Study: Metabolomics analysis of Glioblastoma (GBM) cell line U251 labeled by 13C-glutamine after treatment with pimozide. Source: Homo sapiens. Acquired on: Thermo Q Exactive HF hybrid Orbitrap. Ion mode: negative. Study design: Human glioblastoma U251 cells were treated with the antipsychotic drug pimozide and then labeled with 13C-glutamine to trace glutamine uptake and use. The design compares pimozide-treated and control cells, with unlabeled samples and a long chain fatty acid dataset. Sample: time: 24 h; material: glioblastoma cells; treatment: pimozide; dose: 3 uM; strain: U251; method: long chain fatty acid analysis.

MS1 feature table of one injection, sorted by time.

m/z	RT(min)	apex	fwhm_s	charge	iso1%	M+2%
466.294	11.08	2.3e5	3	1	31	-
361.206	11.08	1.5e5	3	-	-	-
295.241	11.09	2.0e5	3	-	-	-
481.302	11.09	9.7e4	2	-	-	-
560.299	11.09	1.8e5	2	1	38	-
697.231	11.09	4.4e5	3	1	46	-
578.219	11.09	3.5e5	3	1	39	-
679.310	11.09	2.6e5	3	-	-	-
422.327	11.09	1.3e5	3	-	-	-
780.344	11.09	1.1e5	2	1	66	-
666.299	11.10	7.7e4	2	-	-	-
551.030	11.10	7.7e4	1	-	-	-
766.331	11.10	1.7e5	3	1	50	-
631.199	11.10	8.6e4	1	-	-	-
495.272	11.10	2.4e5	6	-	-	-
578.347	11.10	2.0e5	3	-	-	-
592.360	11.10	1.5e5	3	1	40	-
584.299	11.10	1.4e5	2	-	-	-
479.331	11.10	1.0e5	3	-	-	-
680.312	11.10	9.0e4	3	-	-	-
211.171	11.10	7.7e4	2	-	-	-
665.293	11.10	2.0e5	3	-	-	-
643.034	11.11	8.2e4	2	-	-	-
340.249	11.11	1.8e5	3	-	-	-
518.287	11.11	3.4e5	2	-	-	-
521.336	11.11	2.1e5	6	-	-	-
327.180	11.11	2.1e5	4	-	-	-
276.992	11.11	1.2e5	11	-	-	-
493.351	11.11	1.1e5	2	-	-	-
466.258	11.11	7.7e4	3	-	-	-
536.209	11.12	5.7e5	2	1	38	7
555.274	11.12	4.6e5	5	1	29	-
762.478	11.12	2.0e5	2	1	47	-
535.347	11.12	1.5e5	3	-	-	-
637.015	11.12	1.0e5	2	-	-	-
601.027	11.12	9.5e4	1	-	-	-
504.271	11.12	4.3e5	2	1	25	-
764.348	11.12	9.6e4	2	-	-	-
332.572	11.12	9.1e4	1	-	-	-
205.010	11.12	7.8e4	1	-	-	-
519.291	11.12	1.1e5	1	-	-	-
404.150	11.12	3.1e5	4	1	26	-
285.244	11.12	1.0e5	4	-	-	-
533.288	11.13	2.8e5	3	-	-	-
451.281	11.13	2.5e5	5	1	37	-
250.145	11.13	2.2e5	3	-	-	-
608.358	11.13	1.3e5	2	1	26	-
519.024	11.13	8.8e4	2	-	-	-
423.009	11.13	8.2e4	1	-	-	-
347.108	11.14	2.6e5	3	1	31	-
649.354	11.14	1.4e5	7	-	-	-
584.377	11.14	8.6e4	3	-	-	-
634.335	11.15	1.8e5	6	-	-	-
639.280	11.15	1.8e5	8	-	-	-
662.365	11.15	2.0e5	8	1	39	-
555.352	11.15	1.3e5	2	-	-	-
389.178	11.15	1.0e5	1	-	-	-
638.277	11.15	4.3e5	8	-	-	-
196.025	11.15	8.3e4	2	-	-	-
556.318	11.16	1.8e5	7	-	-	-
611.377	11.16	8.1e4	2	-	-	-
570.362	11.16	1.3e5	2	-	-	-
565.354	11.16	1.2e5	2	-	-	-
212.656	11.16	9.5e4	2	-	-	-
293.212	11.17	1.8e5	3	-	-	-
235.170	11.17	9.1e4	2	-	-	-
578.219	11.17	2.8e5	3	1	41	-
483.293	11.17	1.2e5	3	-	-	-
697.231	11.17	8.9e4	1	-	-	-
482.289	11.18	4.2e5	5	-	-	-
492.346	11.18	1.4e5	2	-	-	-
464.315	11.18	1.0e5	2	-	-	-
200.174	11.18	8.5e4	2	-	-	-
401.306	11.18	1.0e5	1	-	-	-
295.130	11.18	8.5e4	4	-	-	-
466.294	11.18	2.1e5	3	1	20	-
560.298	11.18	1.9e5	2	-	-	-
790.472	11.18	1.8e5	1	-	-	-
349.012	11.18	8.8e4	2	-	-	-
199.171	11.19	5.9e5	5	-	-	-
537.368	11.19	4.0e5	2	-	-	-
665.045	11.19	9.3e4	2	-	-	-
291.199	11.19	9.2e4	1	-	-	-
356.998	11.19	8.5e4	1	-	-	-
721.232	11.19	2.1e5	2	1	50	-
559.317	11.19	2.0e5	2	-	-	-
703.310	11.19	1.5e5	2	-	-	-
689.293	11.19	1.1e5	1	-	-	-
701.028	11.19	1.0e5	1	-	-	-
416.338	11.19	8.4e4	2	-	-	-
551.384	11.19	3.0e5	2	1	33	-
393.172	11.19	9.0e4	1	-	-	-
791.476	11.19	8.5e4	2	-	-	-
379.156	11.19	8.1e4	1	-	-	-
636.391	11.20	1.0e5	2	-	-	-
648.352	11.20	3.7e5	9	-	-	-
619.290	11.20	2.8e5	5	1	41	-
249.079	11.20	1.2e5	2	-	-	-
223.039	11.20	9.0e4	2	-	-	-
647.311	11.21	1.3e5	1	-	-	-
